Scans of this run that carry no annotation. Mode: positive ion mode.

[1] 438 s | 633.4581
Product m/z|intensity
633.456|100
353.265|38
304.257|12
256.268|9
191.012|7
303.128|7
379.193|6
250.178|6
122.109|6
193.089|6
171.062|5
301.077|5
353.211|5
370.186|5

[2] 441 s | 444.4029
Product m/z|intensity
311.293|100
312.295|40
311.258|21
444.398|10
111.050|7
132.094|7
207.013|7
97.110|6
100.954|6
295.053|6
398.351|6
442.223|6
313.290|6
218.035|5

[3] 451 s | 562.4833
Product m/z|intensity
284.293|100
195.003|45
219.173|37
562.487|33
220.179|15
285.301|15
269.038|13
369.337|11
176.990|9
196.009|8
471.300|7
282.277|7
339.334|6
370.342|6

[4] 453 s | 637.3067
Product m/z|intensity
581.242|100
393.084|59
525.180|53
337.022|45
582.245|36
637.301|15
147.119|14
526.185|11
394.090|11
469.116|10
338.029|7
239.046|7
583.249|6
295.109|5

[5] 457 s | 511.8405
Product m/z|intensity
227.175|100
199.180|84
201.123|70
338.232|56
229.117|47
328.184|46
245.185|38
441.271|33
342.199|30
356.245|27
132.105|25
209.191|22
185.167|21
130.052|21

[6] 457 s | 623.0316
Product m/z|intensity
540.006|100
623.033|90
477.988|43
558.015|30
393.967|25
475.993|23
455.987|20
413.976|17
415.972|15
331.952|13
541.008|12
351.959|10
289.943|9
478.984|7

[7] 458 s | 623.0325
Product m/z|intensity
540.006|100
623.033|94
558.016|39
477.988|38
475.993|23
455.986|20
393.970|19
415.972|18
413.975|17
541.008|15
331.953|12
351.961|9
289.943|7
457.982|7

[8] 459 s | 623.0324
Product m/z|intensity
540.006|100
623.032|87
477.989|41
558.015|36
393.970|30
475.993|24
415.972|20
455.986|20
413.975|15
331.954|15
541.011|13
351.959|11
289.944|9
287.948|6

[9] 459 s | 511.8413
Product m/z|intensity
199.181|100
227.175|99
201.121|71
328.184|67
209.190|59
229.118|49
102.058|47
342.199|37
245.183|30
441.273|29
338.235|27
130.049|26
356.242|23
183.114|21

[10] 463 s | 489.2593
Product m/z|intensity
489.262|100
341.171|19
342.178|7
134.103|4
366.129|4
109.108|3
210.191|3
375.180|3
151.156|3
189.076|3
208.986|3
133.096|3
164.153|3
205.073|2

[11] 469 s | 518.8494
Product m/z|intensity
227.175|100
199.181|83
201.124|77
352.248|55
229.118|48
370.257|47
328.183|39
342.201|39
102.059|31
441.270|28
223.206|27
240.231|21
483.339|17
245.185|17

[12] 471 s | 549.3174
Product m/z|intensity
549.313|100
223.057|4
408.377|4
123.120|4
239.168|4
385.172|4
380.176|4
506.851|4
246.115|4
528.252|4
109.105|4
187.113|4
374.225|4
537.441|3

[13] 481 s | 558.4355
Product m/z|intensity
256.263|100
558.437|28
257.266|19

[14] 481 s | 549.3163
Product m/z|intensity
549.314|100
401.235|5
402.245|4
453.146|3
140.070|3
239.086|3
345.985|3
175.080|3
511.198|3
122.105|3
293.234|2
429.219|2
179.074|2
287.199|2

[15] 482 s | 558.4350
Product m/z|intensity
256.262|100
558.435|29
257.266|18

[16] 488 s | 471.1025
Product m/z|intensity
172.117|100
116.053|18
184.895|8
149.098|7
284.815|7
102.095|6
200.199|6
162.061|6
173.120|6
174.116|5
336.864|5
193.083|5
352.329|5
231.070|5

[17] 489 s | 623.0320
Product m/z|intensity
540.005|100
623.032|85
477.986|37
558.016|36
475.991|26
393.969|20
455.985|20
413.977|14
415.970|14
541.008|13
331.953|13
351.958|9
289.939|8
457.980|7

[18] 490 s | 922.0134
Product m/z|intensity
922.020|100
549.312|29
397.184|14
393.228|10
753.484|10
549.270|8
345.059|7
398.180|7
754.447|7
119.085|7
550.329|7
454.155|7
677.968|6
124.126|6

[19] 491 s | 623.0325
Product m/z|intensity
540.006|100
623.032|90
477.988|38
558.015|37
475.994|27
393.969|26
455.988|22
413.975|17
541.007|16
415.972|13
331.953|12
289.942|9
351.958|8
457.980|7

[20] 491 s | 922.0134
Product m/z|intensity
922.019|100
549.321|8
550.325|8
551.514|7
198.977|7
511.161|6
538.484|6
241.088|5
753.457|5
485.792|5
808.382|5
406.755|5
309.130|4
311.298|4

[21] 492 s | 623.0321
Product m/z|intensity
540.005|100
623.032|83
558.015|37
477.988|37
475.991|27
393.971|26
455.987|24
413.973|16
541.009|15
331.952|14
415.973|12
351.961|10
457.980|8
478.984|6

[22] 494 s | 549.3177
Product m/z|intensity
549.318|100
401.228|13
315.159|7
402.233|4
287.164|1
316.167|1
404.227|1
209.027|1
189.091|1
285.140|1
179.074|1
243.103|1
315.115|1
465.254|1

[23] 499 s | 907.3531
Product m/z|intensity
907.354|100
119.093|3
515.193|2
887.372|2
886.367|2
284.812|1
538.484|1
885.390|1
888.375|1
769.299|1
231.133|1
649.227|1
808.319|1
214.025|1

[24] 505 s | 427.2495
Product m/z|intensity
229.001|100
247.011|86
213.005|76
232.995|74
265.072|43
214.986|39
217.002|35
197.013|33
427.253|31
198.991|26
281.065|25
231.018|22
248.013|19
295.085|17

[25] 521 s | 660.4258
Product m/z|intensity
133.103|100
147.082|31
149.097|23
319.187|12
255.171|11
153.091|10
171.103|9
134.109|9
109.103|7
320.195|7
191.107|6
155.109|5
615.364|5
95.089|4

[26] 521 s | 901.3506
Product m/z|intensity
393.158|100
99.031|97
119.089|86
901.349|85
783.267|34
315.115|33
391.110|31
509.192|31
394.160|31
275.083|27
491.180|24
784.271|21
431.145|20
492.185|17

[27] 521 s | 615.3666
Product m/z|intensity
133.104|100
147.082|27
134.106|16
149.098|13
153.092|5
105.070|5
150.102|4
187.109|4
171.102|3
148.089|3
191.108|3
255.174|3
109.102|3
117.075|3

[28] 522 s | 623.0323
Product m/z|intensity
540.005|100
623.033|81
477.987|44
558.013|34
475.993|26
393.969|24
455.986|19
415.973|15
413.975|14
331.952|13
541.007|10
457.982|7
289.941|7
351.959|7

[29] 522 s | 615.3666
Product m/z|intensity
133.104|100
147.083|22
134.110|19
153.093|12
148.085|8
101.064|7
133.074|6
172.110|6
558.023|6
117.055|6
195.139|6
231.126|6
301.220|6
229.159|5

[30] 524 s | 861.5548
Product m/z|intensity
415.174|100
471.238|84
527.299|67
416.177|22
528.302|21
472.240|21
563.226|16
163.113|13
619.293|12
581.240|10
675.348|9
267.122|8
219.175|8
583.364|7

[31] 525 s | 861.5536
Product m/z|intensity
415.173|100
259.167|83
471.240|51
527.299|47
163.114|24
563.230|18
203.108|18
528.295|18
472.245|16
619.285|16
416.176|15
260.173|11
732.419|9
527.250|9

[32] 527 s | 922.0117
Product m/z|intensity
922.018|100
415.176|32
527.299|21
471.237|18
528.301|14
260.171|10
472.260|9
472.239|8
581.241|7
123.048|6
198.978|6
564.233|6
261.175|5
559.515|5

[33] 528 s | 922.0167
Product m/z|intensity
922.011|100
415.168|19
527.297|18
284.815|13
471.239|13
753.458|12
528.312|10
416.167|9
638.298|8
285.811|7
259.173|6
381.962|6
581.235|6
563.232|6

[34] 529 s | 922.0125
Product m/z|intensity
922.014|100
471.235|11
219.137|9
415.174|9
198.976|8
527.303|7
416.173|7
472.251|5
143.033|5
528.301|5
205.092|5
753.451|5
147.068|4
275.943|4

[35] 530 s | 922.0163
Product m/z|intensity
922.009|100
299.254|9
415.174|8
523.469|8
162.904|6
677.975|5
471.238|5
473.247|5
284.965|4
237.111|4
620.289|4
230.252|4
789.991|4
537.491|4

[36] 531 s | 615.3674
Product m/z|intensity
133.104|100
147.082|38
153.092|12
117.076|12
149.100|12
255.177|9
134.102|9
280.076|7
191.105|6
179.117|6
219.159|6
496.128|6
138.111|6
247.133|6

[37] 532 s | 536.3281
Product m/z|intensity
309.103|100
253.041|94
365.165|90
366.169|21
310.108|19
282.281|15
421.229|12
271.048|9
254.046|8
327.111|7
383.180|6
147.120|6
499.280|3
311.104|3

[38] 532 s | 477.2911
Product m/z|intensity
253.043|100
309.104|50
365.167|13
254.044|13
147.119|11
271.055|8
310.110|7
148.121|4
109.070|4
177.011|3
327.110|3
171.015|3
195.024|2
366.166|2

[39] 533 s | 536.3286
Product m/z|intensity
309.105|100
253.042|91
365.166|89
366.171|20
310.107|17
254.045|13
421.227|13
327.113|12
282.278|11
271.053|8
383.175|6
147.119|5
283.281|3
422.227|3

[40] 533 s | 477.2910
Product m/z|intensity
253.042|100
309.103|28
254.045|11
147.120|8
271.051|7
365.165|7
177.011|6
148.119|5
310.107|5
171.011|3
366.155|3
327.123|3
365.106|3
273.260|3

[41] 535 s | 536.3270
Product m/z|intensity
253.040|100
365.166|91
309.104|78
282.277|53
310.102|26
366.164|25
327.111|18
421.223|12
254.045|10
383.174|8
283.279|8
148.127|6
299.299|6
255.049|6

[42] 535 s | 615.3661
Product m/z|intensity
133.104|100
147.084|25
134.101|11
149.096|11
153.091|7
155.109|5
171.096|5
227.172|5
99.049|4
105.077|4
255.162|4
222.152|4
325.093|4
239.124|4

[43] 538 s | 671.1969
Product m/z|intensity
467.107|100
468.108|24
469.105|16
252.010|4
172.117|4
119.087|4
237.996|4
403.163|3
282.041|2
262.032|2

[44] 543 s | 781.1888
Product m/z|intensity
781.190|100
356.073|36
357.070|28
300.063|21
361.035|21
299.063|20
225.051|17
224.065|13
360.021|12
223.062|12
285.004|11
167.055|11
355.063|11
358.064|10

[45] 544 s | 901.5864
Product m/z|intensity
901.585|100
645.341|9
195.004|8
659.355|6
646.344|4
299.255|3
314.272|3
538.496|2
731.485|2
631.336|2
537.485|1
660.367|1
313.282|1
539.501|1

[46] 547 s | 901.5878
Product m/z|intensity
901.590|100
645.348|7
195.005|7
659.362|6
538.500|3
646.355|3
313.268|3
300.258|2
631.329|2
647.340|2
314.276|2
299.257|2
537.488|2
365.099|2

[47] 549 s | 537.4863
Product m/z|intensity
282.278|100
365.167|46
309.102|35
253.046|26
281.287|18
381.790|18
366.167|17
151.152|12
354.831|12
537.489|12
415.810|12
271.049|10
310.095|10
349.155|9

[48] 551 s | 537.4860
Product m/z|intensity
282.277|100
309.100|41
253.040|28
365.165|20
283.278|18
453.785|16
366.167|16
343.812|13
123.046|12
281.284|12
354.814|11
299.303|11
363.789|10
537.484|9

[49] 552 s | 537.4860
Product m/z|intensity
282.278|100
253.038|30
283.278|28
309.102|25
299.303|16
336.805|16
365.157|13
366.169|13
426.802|10
281.294|10
280.863|9
408.789|8
343.820|7
254.247|7

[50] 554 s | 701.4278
Product m/z|intensity
701.429|100
309.169|10
341.159|10
261.150|9
120.967|8
313.277|8
237.111|7
209.078|7
560.474|7
463.219|7
363.174|7
197.075|7
281.076|6
203.179|6

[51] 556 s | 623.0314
Product m/z|intensity
540.005|100
623.032|83
477.987|41
558.016|32
393.968|29
475.993|26
455.986|20
413.973|18
415.966|15
331.954|14
541.010|12
289.943|11
351.958|11
457.983|9

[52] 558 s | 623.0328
Product m/z|intensity
540.006|100
623.034|86
477.987|38
558.017|31
475.993|24
393.971|24
455.986|22
415.970|21
331.950|17
413.976|15
541.008|12
351.958|11
457.984|8
289.940|8

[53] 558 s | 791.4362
Product m/z|intensity
791.436|100
300.321|9
353.264|8
253.159|8
124.093|7
337.124|7
453.234|7
327.131|7
513.253|7
299.269|6
195.011|6
281.309|6
190.908|6
289.252|6

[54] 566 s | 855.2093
Product m/z|intensity
855.207|100
356.069|37
357.065|32
355.074|30
300.062|23
359.028|22
299.061|21
360.030|18
225.056|17
301.056|15
372.102|15
167.054|15
285.011|14
286.005|12

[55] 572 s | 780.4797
Product m/z|intensity
780.479|100
456.278|10
400.203|7
456.247|6
344.141|4
551.511|4
371.170|4
345.144|4
195.059|4
435.204|4
179.067|4
124.076|4
333.168|4
237.153|4

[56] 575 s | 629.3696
Product m/z|intensity
629.373|100
109.108|13
515.368|11
571.443|9
237.113|7
297.089|6
379.129|6
94.990|6
279.127|6
555.159|6
465.210|6
396.132|6
304.968|5
249.006|5

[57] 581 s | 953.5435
Product m/z|intensity
563.225|100
619.290|59
675.351|44
163.114|35
731.418|34
564.232|29
620.298|28
415.180|17
149.062|12
732.419|12
676.349|12
565.232|11
205.122|10
107.051|9

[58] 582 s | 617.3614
Product m/z|intensity
615.580|100
219.171|91
259.169|49
220.180|23
336.122|20
163.116|18
540.003|15
477.984|14
351.121|12
614.460|12
615.481|11
291.122|10
314.048|10
239.096|10

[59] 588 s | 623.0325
Product m/z|intensity
540.006|100
623.031|79
477.988|35
393.968|31
558.018|28
455.984|24
475.994|23
413.976|17
331.952|12
415.976|11
541.003|10
291.940|10
457.981|10
351.956|8

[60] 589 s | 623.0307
Product m/z|intensity
540.005|100
623.031|68
477.991|39
558.014|37
393.970|28
475.993|25
455.988|21
331.955|18
413.978|16
415.972|14
457.984|11
287.947|8
351.960|8
395.967|7

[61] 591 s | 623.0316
Product m/z|intensity
540.007|100
623.034|89
477.989|41
558.013|38
475.993|26
393.971|21
415.971|20
455.985|19
541.011|15
351.956|15
413.978|13
331.951|11
289.944|10
309.952|8

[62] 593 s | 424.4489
Product m/z|intensity
424.446|100
256.265|33
237.110|4
257.265|3
186.219|3
181.081|3
367.204|3
100.080|2
297.149|2
184.894|2
123.120|2
189.008|2
349.152|2
191.055|2

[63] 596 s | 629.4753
Product m/z|intensity
629.475|100
249.143|15
181.082|9
193.085|9
123.044|8
99.951|8
343.110|7
429.210|7
190.917|7
172.100|7
193.158|7
393.302|7
297.107|6
249.101|6

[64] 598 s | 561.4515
Product m/z|intensity
209.118|100
207.104|96
231.136|69
237.110|56
559.518|32
291.160|31
189.130|24
235.095|23
561.447|23
249.146|23
169.052|16
232.139|14
250.150|14
151.038|14

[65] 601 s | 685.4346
Product m/z|intensity
685.430|100
107.971|8
195.004|8
235.131|7
179.068|7
380.180|7
223.057|6
385.183|6
607.616|6
188.914|6
617.358|6
271.107|6
438.220|6
683.387|6

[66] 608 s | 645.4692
Product m/z|intensity
543.400|100
645.466|43
544.403|29
223.095|16
545.408|15
209.079|14
251.131|11
499.337|10
514.365|10
109.104|9
197.078|9
237.111|9
189.053|9
294.168|9

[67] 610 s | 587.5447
Product m/z|intensity
587.548|100
284.292|17
137.057|11
311.290|10
253.113|7
181.122|7
558.004|7
585.493|7
248.953|7
215.130|7
239.101|7
283.101|7
297.128|7
227.123|6

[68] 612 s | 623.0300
Product m/z|intensity
540.005|100
623.030|69
477.985|33
475.986|31
393.962|29
558.021|25
541.004|18
415.979|15
413.978|14
455.991|14
351.958|13
331.953|12
329.953|10
287.944|9

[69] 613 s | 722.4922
Product m/z|intensity
685.436|100
551.327|43
495.264|41
607.389|34
663.453|17
552.331|16
608.395|14
496.271|13
664.458|8
439.202|8
686.439|6
553.333|3
609.392|3
440.207|2

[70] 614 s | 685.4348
Product m/z|intensity
685.435|100

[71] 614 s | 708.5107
Product m/z|intensity
551.326|100
495.264|96
607.389|82
663.453|44
552.330|38
608.393|34
496.268|28
664.456|21
439.202|20
553.335|8
609.394|7
440.202|6
665.457|6
497.269|5

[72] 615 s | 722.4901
Product m/z|intensity
685.434|100
495.263|64
551.327|62
607.389|50
663.452|24
552.330|21
496.267|20
608.392|19
439.201|11
664.456|10
686.438|6
609.393|4
553.335|4
497.270|3

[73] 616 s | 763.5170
Product m/z|intensity
101.076|100
98.076|26
664.316|12
102.131|7
97.080|7
102.077|6
551.335|5
665.300|4
648.273|4
246.957|4
649.292|3
608.241|3
495.271|3
607.399|3

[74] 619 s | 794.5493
Product m/z|intensity
607.396|100
551.329|80
663.449|68
495.265|65
608.394|59
496.272|35
552.330|32
664.454|25
132.103|24
130.158|19
323.155|11
609.397|10
665.439|9
607.227|9

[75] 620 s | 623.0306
Product m/z|intensity
540.008|100
623.030|96
477.988|36
455.987|26
558.016|26
475.995|24
415.971|15
541.017|15
125.991|14
291.934|13
269.931|12
395.973|12
393.972|11
413.949|11

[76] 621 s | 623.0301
Product m/z|intensity
540.004|100
623.031|85
477.987|67
393.972|34
475.994|30
455.987|27
415.975|25
331.948|21
413.976|20
291.942|18
558.021|18
289.944|18
193.078|17
539.962|17

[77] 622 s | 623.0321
Product m/z|intensity
623.036|100
540.001|92
477.986|53
475.995|39
455.997|30
558.026|24
496.004|21
393.967|20
478.985|16
351.959|16
269.931|16
541.013|15
309.953|14
275.087|13

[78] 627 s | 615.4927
Product m/z|intensity
615.494|100
559.515|73
613.479|33
560.520|18
613.438|5
285.086|5
108.090|5
177.086|4
177.046|4
363.206|4
613.543|4
139.074|4
251.085|4
123.047|3

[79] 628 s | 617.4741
Product m/z|intensity
559.514|100
615.495|73
560.519|37
615.583|14
614.503|8
561.519|8
614.466|8
559.450|8
363.211|7
101.077|6
225.075|6
227.885|6
340.358|6
617.481|6

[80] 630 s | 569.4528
Product m/z|intensity
569.453|100
311.308|12
209.077|7
567.455|5
409.251|5
161.018|4
132.988|4
312.323|4
365.161|4
233.227|3
153.046|3
339.139|3
175.042|3
115.968|3

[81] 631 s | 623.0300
Product m/z|intensity
540.003|100
623.030|78
477.986|36
455.989|23
413.979|23
393.968|18
475.994|17
558.016|17
415.966|10
331.960|10
411.974|10
340.355|9
124.092|8
269.935|8

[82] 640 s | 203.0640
Product m/z|intensity
203.064|100
133.975|14
151.990|12
164.042|11
188.042|10
161.984|8
159.099|8
145.092|6
149.076|5
163.013|5
136.027|5
148.963|4
165.028|4
184.061|4

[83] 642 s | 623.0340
Product m/z|intensity
623.035|100
540.006|79
558.018|49
393.968|46
477.989|26
455.991|19
269.935|17
353.955|17
475.991|17
478.980|16
158.969|15
351.973|15
331.953|14
329.969|12

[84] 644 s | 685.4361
Product m/z|intensity
685.438|100
343.218|4
197.078|3
683.414|3
107.094|3
351.178|2
124.090|2
354.118|2
614.480|2
323.133|2
175.045|2
272.259|2
343.140|2
159.043|2

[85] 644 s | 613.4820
Product m/z|intensity
613.482|100
282.275|4
325.157|4
611.070|4
193.091|4
124.090|3
395.195|3
309.124|3
238.909|3
323.149|3
265.077|3
104.996|3
333.194|3
361.204|3

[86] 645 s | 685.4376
Product m/z|intensity
685.438|100
517.004|3
176.081|2
113.058|2
288.007|2
215.024|2
245.106|2
226.953|2
264.977|2
233.043|2
191.068|2
195.074|2
239.088|2
535.295|2

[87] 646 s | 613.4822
Product m/z|intensity
613.484|100
237.108|11
216.920|7
361.199|6
121.064|5
369.141|5
123.043|5
226.947|5
283.145|5
209.078|5
323.152|5
362.193|5
566.597|5
212.973|5

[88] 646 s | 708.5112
Product m/z|intensity
495.270|100
551.328|77
607.405|39
496.264|37
663.458|34
552.328|30
608.395|27
664.459|19
209.079|13
439.203|12
181.087|12
279.120|9
664.410|9
237.101|9

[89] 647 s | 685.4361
Product m/z|intensity
685.436|100
191.032|4
237.104|4
179.108|3
184.979|3
177.083|2
226.955|2
683.625|2
261.149|2
244.087|2
263.043|2
175.020|2
109.104|2
262.194|2

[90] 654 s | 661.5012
Product m/z|intensity
661.500|100
495.260|4
409.222|4
319.192|2
592.501|2
162.051|2
617.458|2
217.065|2
158.966|2
175.035|2
317.019|2
381.147|2
232.894|2
237.105|2

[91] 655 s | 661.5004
Product m/z|intensity
661.500|100
591.493|10
495.264|9
319.185|6
659.451|6
439.219|5
496.257|5
165.087|4
607.395|3
331.182|3
551.334|3
215.062|3
209.074|3
363.156|3

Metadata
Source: Bacillus subtilis
MS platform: maXis
Genotype: morphotype ML
Strain: EA-CB0015
Dataset: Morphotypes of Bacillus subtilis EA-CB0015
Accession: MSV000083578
